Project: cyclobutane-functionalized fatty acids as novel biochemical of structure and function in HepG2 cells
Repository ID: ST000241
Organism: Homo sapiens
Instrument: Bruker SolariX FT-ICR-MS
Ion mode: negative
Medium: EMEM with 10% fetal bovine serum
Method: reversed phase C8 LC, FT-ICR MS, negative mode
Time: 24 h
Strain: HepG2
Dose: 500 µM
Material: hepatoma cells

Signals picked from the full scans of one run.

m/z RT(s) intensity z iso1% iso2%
854.568 2239 1.2e5 - - -
766.520 2240 9.8e4 - - -
870.524 2242 1.1e5 - - -
776.544 2249 1.1e5 - - -
819.528 2249 1.2e5 - - -
742.522 2252 9.6e4 - - -
802.520 2253 7.7e4 - - -
459.196 2255 9.0e4 - - -
718.523 2256 9.9e4 - - -
267.530 2257 4.9e4 - - -
749.565 2264 9.5e4 - - -
794.518 2268 8.4e4 - - -
459.196 2271 1.2e5 - - -
981.098 2271 1.1e5 - - -
806.571 2276 1.2e5 - - -
776.544 2277 1.0e5 - - -
845.514 2280 9.7e4 - - -
804.543 2281 1.2e5 - - -
267.531 2283 6.4e4 - - -
819.529 2284 1.2e5 - - -
766.521 2289 1.2e5 - - -
827.082 2291 1.4e5 - - -
804.558 2293 1.2e5 - - -
981.099 2296 1.2e5 - - -
776.507 2296 9.7e4 - - -
845.512 2299 1.0e5 - - -
776.544 2300 9.9e4 - - -
742.522 2303 1.4e5 - - -
870.523 2306 1.1e5 - - -
804.543 2309 1.0e5 - - -
1422.886 2313 1.0e5 - - -
981.098 2316 1.3e5 - - -
870.524 2317 1.1e5 - - -
223.036 2317 5.4e4 - - -
819.528 2318 1.2e5 - - -
459.196 2320 9.9e4 - - -
776.544 2326 1.1e5 - - -
1422.890 2327 1.2e5 - - -
794.518 2327 9.1e4 - - -
1421.883 2331 1.2e5 - - -
